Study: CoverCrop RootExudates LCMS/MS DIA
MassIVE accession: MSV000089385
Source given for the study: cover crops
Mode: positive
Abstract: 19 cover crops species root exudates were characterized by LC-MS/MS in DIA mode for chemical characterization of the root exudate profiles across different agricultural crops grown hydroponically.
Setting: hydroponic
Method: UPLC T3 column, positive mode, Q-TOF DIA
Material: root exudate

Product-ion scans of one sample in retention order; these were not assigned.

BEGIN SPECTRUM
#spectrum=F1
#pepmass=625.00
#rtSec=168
mass & int \\
261.1317 & 100 \\
275.1111 & 17 \\
188.1073 & 17 \\
214.1441 & 15 \\
273.0956 & 14 \\
262.1347 & 13 \\
112.1126 & 13 \\
138.0555 & 11 \\
144.0809 & 11 \\
388.1981 & 11 \\
145.0659 & 10 \\
115.0537 & 8 \\
84.0813 & 6 \\
108.0457 & 6 \\
232.1550 & 6 \\
201.0473 & 6 \\
96.0449 & 5 \\
279.0943 & 5 \\
END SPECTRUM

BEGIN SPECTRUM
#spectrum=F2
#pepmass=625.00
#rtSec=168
mass & int \\
261.1318 & 100 \\
275.1112 & 21 \\
214.1445 & 16 \\
273.0956 & 16 \\
188.1075 & 16 \\
262.1342 & 12 \\
388.1971 & 11 \\
145.0659 & 11 \\
112.1125 & 10 \\
138.0559 & 10 \\
144.0812 & 10 \\
115.0527 & 7 \\
279.0948 & 6 \\
201.0479 & 6 \\
232.1544 & 6 \\
107.0503 & 6 \\
84.0819 & 6 \\
96.0454 & 5 \\
END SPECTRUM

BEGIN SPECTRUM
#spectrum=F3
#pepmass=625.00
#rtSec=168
mass & int \\
261.1314 & 100 \\
275.1109 & 27 \\
273.0947 & 16 \\
188.1071 & 15 \\
214.1440 & 15 \\
262.1346 & 12 \\
388.1970 & 11 \\
145.0655 & 10 \\
112.1124 & 9 \\
144.0810 & 9 \\
138.0554 & 7 \\
115.0538 & 6 \\
217.1040 & 6 \\
596.2564 & 6 \\
157.0516 & 5 \\
107.0500 & 5 \\
84.0812 & 5 \\
578.2448 & 5 \\
END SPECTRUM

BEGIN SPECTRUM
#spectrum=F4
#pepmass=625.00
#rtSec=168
mass & int \\
261.1316 & 100 \\
275.1111 & 28 \\
273.0949 & 16 \\
214.1441 & 16 \\
188.1072 & 16 \\
262.1347 & 13 \\
388.1973 & 11 \\
145.0650 & 10 \\
144.0805 & 9 \\
112.1118 & 8 \\
115.0544 & 7 \\
217.1032 & 6 \\
596.2553 & 6 \\
578.2450 & 6 \\
232.1555 & 6 \\
84.0815 & 5 \\
107.0500 & 5 \\
91.0549 & 5 \\
END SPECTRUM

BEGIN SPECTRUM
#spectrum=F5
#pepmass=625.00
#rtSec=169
mass & int \\
261.1317 & 100 \\
275.1110 & 21 \\
188.1075 & 17 \\
214.1436 & 17 \\
273.0952 & 14 \\
262.1352 & 12 \\
388.1971 & 11 \\
145.0653 & 10 \\
144.0813 & 8 \\
112.1124 & 8 \\
578.2455 & 7 \\
115.0543 & 6 \\
596.2556 & 6 \\
84.0811 & 6 \\
232.1545 & 6 \\
217.1038 & 5 \\
96.0447 & 5 \\
520.2397 & 5 \\
END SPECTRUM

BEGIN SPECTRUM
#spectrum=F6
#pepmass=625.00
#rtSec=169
mass & int \\
261.1314 & 100 \\
188.1074 & 17 \\
214.1440 & 17 \\
275.1107 & 14 \\
262.1347 & 13 \\
388.1969 & 13 \\
273.0948 & 12 \\
145.0652 & 11 \\
144.0807 & 8 \\
112.1124 & 8 \\
596.2561 & 7 \\
578.2440 & 6 \\
84.0814 & 6 \\
115.0535 & 6 \\
520.2380 & 6 \\
232.1543 & 6 \\
538.2501 & 5 \\
91.0548 & 5 \\
END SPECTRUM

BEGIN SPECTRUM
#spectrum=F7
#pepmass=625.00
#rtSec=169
mass & int \\
261.1313 & 100 \\
188.1074 & 18 \\
214.1442 & 16 \\
388.1968 & 12 \\
262.1346 & 12 \\
145.0652 & 11 \\
273.0952 & 8 \\
144.0814 & 8 \\
596.2558 & 7 \\
275.1109 & 7 \\
578.2448 & 7 \\
112.1124 & 7 \\
520.2384 & 6 \\
232.1544 & 6 \\
84.0814 & 6 \\
115.0538 & 6 \\
538.2495 & 5 \\
91.0542 & 5 \\
END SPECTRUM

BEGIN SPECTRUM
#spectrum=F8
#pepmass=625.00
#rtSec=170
mass & int \\
261.1316 & 100 \\
214.1438 & 17 \\
188.1073 & 16 \\
262.1350 & 13 \\
388.1969 & 12 \\
145.0652 & 10 \\
144.0816 & 7 \\
596.2555 & 7 \\
520.2391 & 6 \\
112.1124 & 6 \\
578.2437 & 6 \\
115.0525 & 6 \\
232.1545 & 6 \\
273.0956 & 6 \\
84.0811 & 5 \\
538.2500 & 5 \\
91.0546 & 5 \\
265.1914 & 4 \\
END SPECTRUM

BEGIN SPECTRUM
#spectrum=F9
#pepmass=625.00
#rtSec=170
mass & int \\
261.1318 & 100 \\
214.1440 & 14 \\
262.1348 & 13 \\
188.1075 & 13 \\
388.1967 & 10 \\
145.0655 & 8 \\
144.0813 & 7 \\
232.1551 & 5 \\
520.2393 & 5 \\
596.2551 & 5 \\
115.0540 & 4 \\
578.2453 & 4 \\
112.1120 & 4 \\
538.2516 & 4 \\
91.0546 & 4 \\
261.2953 & 4 \\
273.0958 & 4 \\
265.1917 & 3 \\
END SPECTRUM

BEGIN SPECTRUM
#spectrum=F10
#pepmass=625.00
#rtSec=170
mass & int \\
261.1318 & 100 \\
262.1346 & 13 \\
214.1442 & 13 \\
188.1077 & 11 \\
388.1970 & 9 \\
144.0810 & 7 \\
145.0657 & 7 \\
115.0529 & 4 \\
232.1542 & 4 \\
261.2952 & 4 \\
112.1125 & 4 \\
520.2391 & 4 \\
578.2458 & 4 \\
596.2559 & 4 \\
265.1916 & 3 \\
91.0543 & 3 \\
273.0953 & 3 \\
END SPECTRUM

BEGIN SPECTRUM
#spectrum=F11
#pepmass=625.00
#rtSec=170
mass & int \\
261.1318 & 100 \\
188.1074 & 14 \\
262.1353 & 14 \\
214.1440 & 13 \\
145.0658 & 10 \\
388.1967 & 10 \\
144.0809 & 10 \\
115.0535 & 6 \\
232.1550 & 4 \\
261.2952 & 4 \\
520.2391 & 4 \\
265.1912 & 4 \\
112.1124 & 4 \\
143.0744 & 3 \\
160.0759 & 3 \\
273.0950 & 3 \\
277.0969 & 3 \\
127.0540 & 3 \\
END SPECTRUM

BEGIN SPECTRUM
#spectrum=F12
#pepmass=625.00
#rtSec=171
mass & int \\
261.1317 & 100 \\
188.1075 & 24 \\
145.0656 & 16 \\
214.1444 & 16 \\
388.1969 & 13 \\
262.1346 & 13 \\
144.0807 & 12 \\
115.0536 & 7 \\
160.0761 & 5 \\
127.0545 & 5 \\
143.0742 & 5 \\
131.0495 & 5 \\
112.1123 & 5 \\
232.1547 & 5 \\
273.0949 & 4 \\
128.0607 & 4 \\
265.1913 & 4 \\
261.2952 & 4 \\
END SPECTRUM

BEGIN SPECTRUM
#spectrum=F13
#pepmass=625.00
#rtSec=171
mass & int \\
261.1315 & 100 \\
188.1075 & 50 \\
145.0656 & 33 \\
214.1441 & 23 \\
144.0808 & 19 \\
388.1964 & 18 \\
115.0537 & 16 \\
262.1346 & 12 \\
160.0763 & 11 \\
131.0499 & 10 \\
127.0545 & 9 \\
133.0651 & 7 \\
189.1108 & 7 \\
273.0952 & 7 \\
143.0745 & 7 \\
112.1128 & 7 \\
128.0603 & 6 \\
232.1542 & 6 \\
END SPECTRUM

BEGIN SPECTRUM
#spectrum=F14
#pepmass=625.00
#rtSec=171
mass & int \\
188.1075 & 100 \\
261.1317 & 84 \\
145.0654 & 62 \\
214.1440 & 33 \\
388.1968 & 31 \\
144.0809 & 26 \\
115.0539 & 23 \\
160.0759 & 21 \\
131.0500 & 20 \\
189.1104 & 14 \\
127.0541 & 14 \\
133.0652 & 13 \\
146.0663 & 11 \\
262.1344 & 11 \\
128.0611 & 10 \\
273.0949 & 10 \\
112.1125 & 10 \\
143.0744 & 10 \\
END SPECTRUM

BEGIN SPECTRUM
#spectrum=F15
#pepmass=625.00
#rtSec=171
mass & int \\
188.1073 & 100 \\
145.0653 & 64 \\
261.1315 & 42 \\
214.1440 & 32 \\
388.1970 & 30 \\
115.0535 & 25 \\
144.0805 & 22 \\
160.0757 & 21 \\
131.0495 & 19 \\
127.0548 & 15 \\
189.1103 & 14 \\
133.0647 & 13 \\
107.0500 & 11 \\
117.0644 & 11 \\
112.1124 & 11 \\
146.0662 & 10 \\
128.0619 & 10 \\
273.0953 & 10 \\
END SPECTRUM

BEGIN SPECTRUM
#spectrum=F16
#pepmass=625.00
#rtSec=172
mass & int \\
188.1075 & 100 \\
145.0654 & 61 \\
214.1443 & 35 \\
388.1967 & 32 \\
115.0536 & 24 \\
261.1316 & 24 \\
160.0763 & 20 \\
131.0497 & 19 \\
144.0810 & 17 \\
127.0545 & 13 \\
107.0499 & 13 \\
112.1123 & 13 \\
189.1102 & 13 \\
69.0448 & 13 \\
133.0651 & 12 \\
96.0451 & 12 \\
146.0665 & 12 \\
265.1915 & 10 \\
END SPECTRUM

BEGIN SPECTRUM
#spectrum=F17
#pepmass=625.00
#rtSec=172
mass & int \\
188.1075 & 100 \\
145.0653 & 60 \\
214.1435 & 40 \\
388.1966 & 39 \\
115.0536 & 25 \\
112.1122 & 22 \\
160.0762 & 20 \\
96.0447 & 20 \\
131.0497 & 19 \\
107.0498 & 17 \\
261.1318 & 16 \\
265.1909 & 16 \\
69.0446 & 16 \\
144.0804 & 15 \\
108.0454 & 14 \\
128.0639 & 14 \\
323.1111 & 13 \\
91.0544 & 13 \\
END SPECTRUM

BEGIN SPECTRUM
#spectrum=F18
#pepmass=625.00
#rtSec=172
mass & int \\
188.1072 & 100 \\
145.0652 & 58 \\
214.1443 & 56 \\
388.1974 & 50 \\
96.0450 & 33 \\
112.1122 & 32 \\
115.0536 & 28 \\
323.1109 & 26 \\
281.1483 & 26 \\
107.0501 & 26 \\
265.1910 & 23 \\
262.1913 & 22 \\
273.0958 & 22 \\
138.0558 & 22 \\
91.0548 & 21 \\
69.0453 & 21 \\
160.0763 & 21 \\
279.0953 & 20 \\
END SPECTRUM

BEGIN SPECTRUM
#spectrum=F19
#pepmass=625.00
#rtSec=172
mass & int \\
188.1073 & 100 \\
214.1439 & 61 \\
388.1960 & 58 \\
145.0653 & 57 \\
112.1124 & 54 \\
96.0445 & 53 \\
262.1918 & 53 \\
281.1474 & 47 \\
323.1109 & 45 \\
107.0504 & 44 \\
138.0553 & 41 \\
115.0540 & 38 \\
143.0771 & 37 \\
273.0956 & 35 \\
265.1914 & 35 \\
393.2471 & 32 \\
279.0936 & 31 \\
158.0958 & 31 \\
END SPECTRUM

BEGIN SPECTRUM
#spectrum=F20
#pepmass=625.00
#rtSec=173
mass & int \\
188.1073 & 100 \\
262.1918 & 91 \\
281.1478 & 80 \\
96.0447 & 67 \\
112.1126 & 65 \\
323.1103 & 58 \\
138.0556 & 56 \\
388.1961 & 53 \\
145.0648 & 52 \\
107.0495 & 52 \\
214.1439 & 50 \\
273.0954 & 47 \\
143.0759 & 45 \\
158.0959 & 45 \\
393.2488 & 44 \\
114.0919 & 41 \\
115.0535 & 39 \\
84.0816 & 38 \\
END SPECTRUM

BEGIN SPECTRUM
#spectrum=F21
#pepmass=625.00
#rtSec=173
mass & int \\
281.1478 & 100 \\
262.1916 & 96 \\
188.1070 & 83 \\
96.0448 & 66 \\
112.1121 & 63 \\
323.1103 & 63 \\
158.0963 & 57 \\
138.0553 & 56 \\
107.0502 & 56 \\
114.0918 & 48 \\
388.1962 & 47 \\
204.9810 & 46 \\
115.0534 & 45 \\
143.0750 & 45 \\
214.1433 & 44 \\
393.2469 & 44 \\
273.0954 & 44 \\
145.0657 & 41 \\
END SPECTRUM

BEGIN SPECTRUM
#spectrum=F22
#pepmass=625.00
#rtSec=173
mass & int \\
281.1483 & 100 \\
262.1917 & 76 \\
188.1076 & 68 \\
158.0964 & 65 \\
323.1109 & 64 \\
96.0449 & 60 \\
112.1127 & 60 \\
204.9810 & 57 \\
107.0498 & 50 \\
393.2471 & 46 \\
114.0918 & 45 \\
143.0747 & 44 \\
138.0558 & 41 \\
273.0960 & 41 \\
115.0543 & 40 \\
279.0939 & 36 \\
260.1294 & 35 \\
201.0479 & 35 \\
END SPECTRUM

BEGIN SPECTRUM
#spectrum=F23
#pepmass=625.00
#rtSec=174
mass & int \\
281.1477 & 100 \\
158.0966 & 92 \\
204.9812 & 90 \\
323.1104 & 90 \\
112.1128 & 71 \\
188.1072 & 69 \\
262.1920 & 67 \\
96.0450 & 66 \\
190.1239 & 64 \\
107.0498 & 55 \\
393.2477 & 53 \\
115.0542 & 48 \\
143.0742 & 46 \\
114.0914 & 44 \\
273.0950 & 44 \\
279.0954 & 43 \\
260.1306 & 41 \\
201.0482 & 40 \\
END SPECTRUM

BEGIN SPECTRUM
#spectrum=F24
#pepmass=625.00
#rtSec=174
mass & int \\
323.1103 & 100 \\
204.9809 & 89 \\
158.0963 & 78 \\
190.1235 & 63 \\
281.1479 & 58 \\
112.1127 & 53 \\
96.0450 & 50 \\
107.0501 & 45 \\
188.1069 & 43 \\
393.2477 & 42 \\
143.0743 & 39 \\
273.0954 & 37 \\
115.0539 & 36 \\
279.0943 & 30 \\
262.1916 & 30 \\
239.1765 & 29 \\
260.1292 & 28 \\
201.0474 & 28 \\
END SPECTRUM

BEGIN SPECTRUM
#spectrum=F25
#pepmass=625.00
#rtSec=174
mass & int \\
323.1104 & 100 \\
204.9812 & 73 \\
158.0961 & 71 \\
190.1234 & 62 \\
96.0447 & 44 \\
112.1123 & 39 \\
273.0946 & 37 \\
107.0501 & 32 \\
281.1475 & 31 \\
393.2466 & 31 \\
115.0539 & 28 \\
143.0734 & 27 \\
188.1073 & 25 \\
84.0815 & 24 \\
279.0934 & 22 \\
260.1295 & 20 \\
91.0545 & 20 \\
121.0286 & 19 \\
END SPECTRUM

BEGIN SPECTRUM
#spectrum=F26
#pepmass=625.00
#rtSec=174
mass & int \\
323.1102 & 100 \\
158.0964 & 81 \\
190.1236 & 75 \\
204.9812 & 69 \\
96.0448 & 45 \\
112.1122 & 40 \\
273.0949 & 40 \\
393.2468 & 34 \\
143.0745 & 31 \\
115.0541 & 31 \\
107.0500 & 29 \\
281.1478 & 23 \\
260.1302 & 23 \\
188.1075 & 21 \\
84.0811 & 19 \\
279.0938 & 19 \\
201.0471 & 19 \\
91.0544 & 18 \\
END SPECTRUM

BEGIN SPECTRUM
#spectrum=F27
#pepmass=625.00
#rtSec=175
mass & int \\
190.1234 & 100 \\
158.0967 & 99 \\
323.1108 & 89 \\
96.0450 & 71 \\
204.9810 & 59 \\
273.0952 & 57 \\
112.1123 & 46 \\
115.0543 & 36 \\
393.2477 & 36 \\
143.0738 & 32 \\
107.0506 & 32 \\
279.0947 & 27 \\
260.1295 & 26 \\
201.0471 & 25 \\
119.0509 & 23 \\
84.0813 & 23 \\
91.0545 & 22 \\
188.1082 & 22 \\
END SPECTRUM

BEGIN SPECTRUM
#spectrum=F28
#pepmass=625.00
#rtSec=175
mass & int \\
190.1232 & 100 \\
158.0964 & 94 \\
96.0449 & 79 \\
273.0944 & 52 \\
323.1106 & 51 \\
112.1123 & 38 \\
143.0735 & 33 \\
393.2473 & 32 \\
115.0537 & 31 \\
204.9809 & 29 \\
107.0501 & 27 \\
279.0935 & 23 \\
162.0913 & 23 \\
201.0469 & 21 \\
260.1288 & 21 \\
152.0691 & 20 \\
84.0810 & 20 \\
91.0541 & 20 \\
END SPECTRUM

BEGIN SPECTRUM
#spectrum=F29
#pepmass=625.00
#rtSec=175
mass & int \\
190.1232 & 100 \\
158.0963 & 91 \\
96.0448 & 83 \\
273.0951 & 41 \\
115.0545 & 31 \\
112.1122 & 29 \\
143.0738 & 28 \\
393.2466 & 28 \\
323.1098 & 24 \\
178.1229 & 20 \\
107.0495 & 19 \\
260.1291 & 19 \\
162.0914 & 19 \\
84.0813 & 17 \\
91.0546 & 17 \\
201.0468 & 17 \\
138.0560 & 17 \\
84.9601 & 16 \\
END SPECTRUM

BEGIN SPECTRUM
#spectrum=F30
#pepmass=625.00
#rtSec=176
mass & int \\
158.0965 & 100 \\
190.1234 & 88 \\
96.0448 & 85 \\
115.0542 & 34 \\
273.0952 & 34 \\
143.0733 & 32 \\
112.1125 & 32 \\
393.2469 & 27 \\
107.0497 & 21 \\
152.0695 & 21 \\
91.0548 & 19 \\
279.0943 & 19 \\
162.0915 & 18 \\
84.0810 & 18 \\
178.1229 & 18 \\
84.9599 & 17 \\
201.0473 & 17 \\
138.0555 & 16 \\
END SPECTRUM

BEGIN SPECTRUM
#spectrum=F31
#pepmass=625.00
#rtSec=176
mass & int \\
158.0967 & 100 \\
96.0449 & 63 \\
190.1235 & 58 \\
115.0544 & 34 \\
143.0739 & 32 \\
112.1122 & 26 \\
393.2477 & 22 \\
273.0957 & 20 \\
152.0699 & 20 \\
107.0496 & 18 \\
91.0545 & 16 \\
201.0473 & 16 \\
279.0942 & 16 \\
222.1489 & 15 \\
84.0809 & 15 \\
138.0558 & 14 \\
157.0874 & 14 \\
84.9600 & 13 \\
END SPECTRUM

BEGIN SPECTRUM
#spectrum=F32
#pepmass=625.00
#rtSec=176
mass & int \\
158.0964 & 100 \\
96.0447 & 43 \\
190.1238 & 36 \\
143.0733 & 29 \\
115.0542 & 28 \\
112.1124 & 24 \\
393.2473 & 20 \\
222.1493 & 20 \\
152.0697 & 19 \\
107.0498 & 18 \\
84.0815 & 14 \\
91.0543 & 14 \\
273.0948 & 14 \\
84.9600 & 13 \\
157.0892 & 13 \\
201.0464 & 13 \\
279.0934 & 12 \\
159.0998 & 12 \\
END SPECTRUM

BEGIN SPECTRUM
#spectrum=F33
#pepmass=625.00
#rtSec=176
mass & int \\
158.0963 & 100 \\
222.1497 & 32 \\
143.0735 & 32 \\
115.0541 & 29 \\
96.0446 & 28 \\
190.1241 & 25 \\
112.1122 & 23 \\
152.0693 & 22 \\
107.0501 & 20 \\
393.2461 & 20 \\
91.0545 & 17 \\
84.0815 & 16 \\
279.0937 & 15 \\
121.0881 & 15 \\
138.0554 & 14 \\
84.9597 & 14 \\
201.0470 & 14 \\
273.0955 & 13 \\
END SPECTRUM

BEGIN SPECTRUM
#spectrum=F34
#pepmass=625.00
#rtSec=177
mass & int \\
158.0964 & 100 \\
222.1495 & 49 \\
115.0544 & 36 \\
112.1127 & 32 \\
143.0733 & 30 \\
107.0505 & 29 \\
152.0693 & 26 \\
96.0448 & 25 \\
393.2471 & 23 \\
190.1262 & 22 \\
121.0884 & 21 \\
84.9601 & 20 \\
91.0551 & 20 \\
84.0815 & 20 \\
138.0562 & 18 \\
279.0946 & 18 \\
281.1475 & 18 \\
319.1382 & 18 \\
END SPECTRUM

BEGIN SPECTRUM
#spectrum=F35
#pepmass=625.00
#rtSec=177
mass & int \\
158.0965 & 100 \\
222.1495 & 60 \\
112.1123 & 45 \\
107.0502 & 43 \\
115.0543 & 40 \\
152.0690 & 36 \\
393.2466 & 34 \\
143.0742 & 32 \\
138.0556 & 29 \\
119.0504 & 29 \\
105.0338 & 26 \\
84.9599 & 26 \\
91.0547 & 26 \\
319.1372 & 25 \\
281.1479 & 25 \\
121.0885 & 25 \\
201.0468 & 24 \\
279.0935 & 24 \\
END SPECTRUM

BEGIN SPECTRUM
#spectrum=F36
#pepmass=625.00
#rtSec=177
mass & int \\
158.0962 & 100 \\
222.1491 & 69 \\
107.0500 & 69 \\
112.1122 & 68 \\
115.0545 & 56 \\
152.0694 & 55 \\
393.2468 & 53 \\
105.0339 & 51 \\
84.0814 & 46 \\
281.1475 & 45 \\
279.0940 & 43 \\
138.0557 & 43 \\
91.0549 & 42 \\
77.0391 & 41 \\
84.9598 & 40 \\
119.0497 & 40 \\
319.1365 & 40 \\
143.0742 & 36 \\
END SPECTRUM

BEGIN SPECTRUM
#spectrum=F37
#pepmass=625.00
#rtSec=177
mass & int \\
112.1123 & 100 \\
158.0966 & 87 \\
107.0499 & 85 \\
105.0341 & 72 \\
152.0704 & 69 \\
393.2467 & 64 \\
119.0505 & 64 \\
84.9602 & 63 \\
281.1479 & 62 \\
115.0540 & 62 \\
319.1373 & 59 \\
91.0550 & 58 \\
84.0812 & 58 \\
138.0556 & 55 \\
201.0470 & 52 \\
279.0935 & 49 \\
222.1494 & 49 \\
77.0391 & 46 \\
END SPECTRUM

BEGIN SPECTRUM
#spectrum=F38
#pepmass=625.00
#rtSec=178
mass & int \\
112.1126 & 100 \\
107.0504 & 86 \\
105.0342 & 67 \\
281.1476 & 62 \\
152.0689 & 62 \\
158.0967 & 61 \\
319.1370 & 59 \\
393.2475 & 58 \\
84.9599 & 56 \\
115.0542 & 55 \\
138.0562 & 55 \\
84.0814 & 54 \\
77.0393 & 51 \\
279.0949 & 51 \\
91.0547 & 48 \\
201.0472 & 46 \\
119.0505 & 45 \\
114.0926 & 42 \\
END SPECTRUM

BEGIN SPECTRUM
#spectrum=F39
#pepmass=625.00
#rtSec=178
mass & int \\
112.1124 & 100 \\
107.0501 & 83 \\
105.0342 & 71 \\
152.0672 & 69 \\
281.1485 & 65 \\
319.1380 & 65 \\
393.2462 & 62 \\
84.0813 & 58 \\
138.0557 & 57 \\
84.9600 & 53 \\
366.2002 & 51 \\
77.0389 & 51 \\
165.0704 & 50 \\
279.0941 & 50 \\
115.0537 & 49 \\
158.0963 & 46 \\
119.0498 & 45 \\
91.0545 & 44 \\
END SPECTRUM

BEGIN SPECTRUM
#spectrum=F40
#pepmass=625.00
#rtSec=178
mass & int \\
112.1123 & 100 \\
107.0496 & 88 \\
281.1480 & 85 \\
152.0659 & 72 \\
105.0339 & 71 \\
366.1999 & 71 \\
319.1375 & 67 \\
393.2467 & 66 \\
138.0555 & 62 \\
165.0701 & 61 \\
84.0811 & 60 \\
201.0488 & 57 \\
279.0939 & 57 \\
115.0540 & 56 \\
77.0392 & 52 \\
84.9601 & 51 \\
167.0840 & 49 \\
119.0497 & 49 \\
END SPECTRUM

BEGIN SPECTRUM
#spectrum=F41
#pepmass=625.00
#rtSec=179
mass & int \\
281.1479 & 100 \\
107.0500 & 89 \\
112.1124 & 88 \\
165.0701 & 75 \\
366.2000 & 72 \\
138.0555 & 71 \\
319.1372 & 70 \\
105.0339 & 70 \\
305.1266 & 63 \\
152.0654 & 60 \\
393.2482 & 56 \\
84.0813 & 55 \\
114.0915 & 52 \\
119.0499 & 51 \\
279.0947 & 49 \\
167.0854 & 48 \\
84.9599 & 47 \\
95.0242 & 47 \\
END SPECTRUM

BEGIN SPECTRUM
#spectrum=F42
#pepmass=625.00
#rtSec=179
mass & int \\
281.1475 & 100 \\
107.0494 & 74 \\
112.1127 & 69 \\
138.0557 & 64 \\
165.0699 & 58 \\
319.1374 & 56 \\
114.0919 & 54 \\
366.2000 & 52 \\
105.0341 & 51 \\
305.1269 & 48 \\
152.0657 & 48 \\
119.0498 & 46 \\
84.0814 & 46 \\
200.1080 & 44 \\
393.2484 & 42 \\
95.0245 & 41 \\
279.0943 & 41 \\
84.9600 & 40 \\
END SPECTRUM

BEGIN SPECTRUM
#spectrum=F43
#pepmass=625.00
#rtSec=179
mass & int \\
281.1474 & 100 \\
107.0501 & 71 \\
138.0556 & 65 \\
319.1379 & 61 \\
112.1125 & 60 \\
200.1073 & 57 \\
114.0919 & 51 \\
105.0341 & 49 \\
119.0499 & 45 \\
366.2007 & 44 \\
165.0697 & 44 \\
393.2485 & 41 \\
84.0811 & 38 \\
91.0547 & 35 \\
77.0391 & 34 \\
152.0654 & 33 \\
167.0824 & 33 \\
95.0238 & 33 \\
END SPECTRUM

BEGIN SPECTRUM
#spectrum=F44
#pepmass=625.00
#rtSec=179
mass & int \\
281.1481 & 100 \\
200.1079 & 89 \\
107.0498 & 79 \\
112.1123 & 73 \\
138.0561 & 68 \\
319.1371 & 68 \\
366.2009 & 56 \\
105.0338 & 51 \\
119.0500 & 50 \\
84.0812 & 49 \\
114.0918 & 48 \\
265.1913 & 46 \\
393.2476 & 46 \\
152.0658 & 42 \\
165.0698 & 41 \\
128.0644 & 40 \\
91.0545 & 39 \\
84.9601 & 38 \\
END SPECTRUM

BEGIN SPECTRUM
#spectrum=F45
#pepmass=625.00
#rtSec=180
mass & int \\
200.1079 & 100 \\
107.0502 & 80 \\
319.1370 & 80 \\
281.1483 & 77 \\
112.1125 & 76 \\
138.0554 & 63 \\
265.1917 & 60 \\
366.2001 & 57 \\
105.0342 & 54 \\
84.0814 & 54 \\
393.2465 & 53 \\
304.1388 & 43 \\
201.0485 & 42 \\
119.0498 & 42 \\
279.0946 & 41 \\
91.0546 & 40 \\
77.0391 & 40 \\
128.0647 & 40 \\
END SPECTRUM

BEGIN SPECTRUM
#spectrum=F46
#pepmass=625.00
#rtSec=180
mass & int \\
319.1372 & 100 \\
112.1125 & 89 \\
200.1070 & 80 \\
107.0499 & 80 \\
265.1916 & 78 \\
393.2470 & 61 \\
138.0553 & 60 \\
304.1375 & 60 \\
105.0339 & 58 \\
84.0810 & 58 \\
281.1472 & 52 \\
366.2000 & 49 \\
77.0391 & 49 \\
279.0945 & 48 \\
305.1545 & 45 \\
201.0484 & 44 \\
228.1033 & 42 \\
84.9597 & 41 \\
END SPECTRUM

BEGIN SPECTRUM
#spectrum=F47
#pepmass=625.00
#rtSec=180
mass & int \\
319.1369 & 100 \\
107.0502 & 79 \\
112.1123 & 74 \\
265.1910 & 73 \\
304.1381 & 64 \\
105.0339 & 56 \\
393.2466 & 54 \\
84.0813 & 53 \\
200.1076 & 49 \\
138.0558 & 49 \\
201.0486 & 47 \\
305.1567 & 47 \\
77.0387 & 42 \\
84.9601 & 40 \\
152.0679 & 39 \\
91.0546 & 37 \\
288.1443 & 35 \\
279.0940 & 35 \\
END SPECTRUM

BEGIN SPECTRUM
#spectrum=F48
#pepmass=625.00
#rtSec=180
mass & int \\
319.1370 & 100 \\
107.0498 & 67 \\
112.1123 & 59 \\
265.1917 & 58 \\
304.1376 & 52 \\
105.0340 & 52 \\
393.2467 & 50 \\
305.1561 & 48 \\
84.0813 & 48 \\
138.0560 & 39 \\
279.0948 & 38 \\
201.0483 & 36 \\
77.0391 & 35 \\
84.9600 & 35 \\
91.0540 & 31 \\
540.2445 & 28 \\
200.1075 & 27 \\
149.0699 & 27 \\
END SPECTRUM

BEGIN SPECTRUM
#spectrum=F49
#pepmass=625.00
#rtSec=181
mass & int \\
319.1371 & 100 \\
112.1126 & 56 \\
107.0496 & 56 \\
393.2467 & 53 \\
305.1573 & 52 \\
105.0335 & 49 \\
84.0811 & 48 \\
265.1911 & 44 \\
138.0566 & 41 \\
188.1001 & 37 \\
304.1376 & 33 \\
201.0486 & 33 \\
77.0389 & 33 \\
279.0937 & 31 \\
260.1291 & 31 \\
288.1453 & 30 \\
149.0690 & 30 \\
84.9600 & 29 \\
END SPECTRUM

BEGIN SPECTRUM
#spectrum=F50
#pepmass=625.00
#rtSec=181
mass & int \\
319.1371 & 100 \\
305.1576 & 64 \\
107.0498 & 55 \\
105.0339 & 54 \\
393.2469 & 53 \\
112.1126 & 52 \\
84.0813 & 43 \\
138.0561 & 41 \\
188.0993 & 40 \\
265.1915 & 30 \\
201.0478 & 30 \\
84.9602 & 29 \\
77.0388 & 29 \\
260.1286 & 28 \\
279.0941 & 27 \\
91.0547 & 27 \\
119.0501 & 27 \\
288.1445 & 27 \\
END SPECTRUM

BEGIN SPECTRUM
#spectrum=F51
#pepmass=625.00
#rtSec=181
mass & int \\
319.1370 & 100 \\
305.1577 & 70 \\
393.2473 & 55 \\
107.0500 & 52 \\
105.0342 & 49 \\
112.1125 & 48 \\
84.0811 & 41 \\
138.0559 & 39 \\
77.0392 & 28 \\
119.0499 & 28 \\
91.0548 & 27 \\
137.0614 & 26 \\
260.1284 & 26 \\
279.0940 & 25 \\
201.0479 & 25 \\
265.1922 & 24 \\
84.9599 & 24 \\
261.1327 & 23 \\
END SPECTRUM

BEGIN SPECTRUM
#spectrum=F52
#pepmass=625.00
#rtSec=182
mass & int \\
319.1368 & 100 \\
305.1574 & 83 \\
393.2472 & 51 \\
138.0557 & 51 \\
107.0500 & 50 \\
105.0342 & 46 \\
112.1121 & 45 \\
84.0814 & 40 \\
77.0390 & 28 \\
137.0604 & 26 \\
201.0478 & 26 \\
279.0944 & 26 \\
84.9602 & 25 \\
260.1285 & 25 \\
119.0494 & 25 \\
188.0945 & 24 \\
91.0547 & 24 \\
261.1316 & 23 \\
END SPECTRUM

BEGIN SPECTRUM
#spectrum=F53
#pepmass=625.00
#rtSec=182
mass & int \\
305.1577 & 100 \\
319.1373 & 93 \\
138.0554 & 52 \\
107.0498 & 48 \\
393.2469 & 47 \\
112.1123 & 41 \\
105.0338 & 39 \\
84.0812 & 36 \\
188.1048 & 34 \\
279.0952 & 27 \\
260.1286 & 27 \\
77.0385 & 25 \\
130.0509 & 23 \\
137.0613 & 21 \\
119.0498 & 21 \\
306.1579 & 20 \\
84.9596 & 20 \\
91.0543 & 20 \\
END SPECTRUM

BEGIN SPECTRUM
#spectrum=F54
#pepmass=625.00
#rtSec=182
mass & int \\
305.1580 & 100 \\
319.1369 & 75 \\
107.0500 & 42 \\
138.0557 & 38 \\
393.2473 & 37 \\
105.0338 & 32 \\
112.1125 & 31 \\
188.1051 & 30 \\
130.0513 & 29 \\
84.0812 & 26 \\
260.1283 & 22 \\
306.1593 & 20 \\
100.1124 & 20 \\
77.0385 & 19 \\
137.0609 & 18 \\
261.1314 & 17 \\
279.0933 & 17 \\
201.0474 & 17 \\
END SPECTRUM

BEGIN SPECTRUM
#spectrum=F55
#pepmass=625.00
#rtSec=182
mass & int \\
305.1576 & 100 \\
319.1371 & 67 \\
107.0500 & 33 \\
393.2468 & 32 \\
130.0508 & 30 \\
112.1124 & 25 \\
138.0555 & 24 \\
84.0812 & 22 \\
105.0335 & 21 \\
306.1590 & 20 \\
100.1125 & 19 \\
188.1063 & 18 \\
260.1289 & 17 \\
84.0447 & 17 \\
77.0388 & 17 \\
212.1288 & 17 \\
137.0613 & 16 \\
84.9606 & 14 \\
END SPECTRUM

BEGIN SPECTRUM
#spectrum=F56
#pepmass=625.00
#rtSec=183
mass & int \\
305.1575 & 100 \\
319.1370 & 67 \\
130.0510 & 32 \\
107.0498 & 28 \\
393.2473 & 25 \\
112.1125 & 21 \\
306.1611 & 19 \\
84.0447 & 19 \\
100.1126 & 18 \\
137.0606 & 18 \\
84.0814 & 17 \\
105.0339 & 17 \\
260.1287 & 16 \\
212.1285 & 15 \\
138.0564 & 15 \\
77.0388 & 14 \\
242.1755 & 12 \\
261.1313 & 12 \\
END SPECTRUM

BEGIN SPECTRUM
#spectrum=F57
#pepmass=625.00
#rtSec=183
mass & int \\
305.1577 & 100 \\
319.1369 & 59 \\
130.0506 & 31 \\
107.0497 & 29 \\
393.2471 & 20 \\
137.0608 & 18 \\
100.1124 & 18 \\
112.1125 & 18 \\
84.0447 & 18 \\
212.1286 & 17 \\
306.1597 & 16 \\
105.0339 & 16 \\
260.1287 & 15 \\
84.0814 & 15 \\
77.0387 & 12 \\
288.1465 & 9 \\
245.1053 & 9 \\
85.0294 & 9 \\
END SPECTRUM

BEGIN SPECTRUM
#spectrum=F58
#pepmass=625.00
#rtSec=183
mass & int \\
305.1577 & 100 \\
319.1373 & 46 \\
130.0507 & 29 \\
107.0497 & 25 \\
84.0446 & 17 \\
137.0606 & 17 \\
100.1121 & 17 \\
393.2473 & 16 \\
306.1605 & 15 \\
105.0339 & 15 \\
260.1292 & 15 \\
212.1288 & 14 \\
112.1125 & 14 \\
77.0389 & 12 \\
84.0814 & 11 \\
245.1060 & 8 \\
85.0298 & 8 \\
279.0938 & 8 \\
END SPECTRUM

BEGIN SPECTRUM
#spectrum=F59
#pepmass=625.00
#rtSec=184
mass & int \\
305.1575 & 100 \\
319.1369 & 31 \\
130.0507 & 27 \\
107.0499 & 21 \\
100.1124 & 16 \\
84.0447 & 16 \\
306.1605 & 15 \\
105.0338 & 15 \\
212.1290 & 14 \\
137.0605 & 14 \\
260.1291 & 13 \\
393.2470 & 13 \\
112.1124 & 13 \\
77.0389 & 11 \\
84.0818 & 10 \\
245.1066 & 9 \\
242.1759 & 8 \\
91.0547 & 7 \\
END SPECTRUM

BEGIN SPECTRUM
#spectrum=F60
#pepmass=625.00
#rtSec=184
mass & int \\
305.1577 & 100 \\
130.0506 & 23 \\
319.1369 & 19 \\
105.0339 & 17 \\
107.0496 & 17 \\
306.1608 & 15 \\
100.1124 & 14 \\
84.0447 & 14 \\
112.1125 & 12 \\
212.1285 & 12 \\
260.1295 & 12 \\
77.0389 & 11 \\
393.2470 & 10 \\
137.0609 & 9 \\
84.0815 & 9 \\
245.1064 & 8 \\
242.1751 & 7 \\
288.1446 & 6 \\
END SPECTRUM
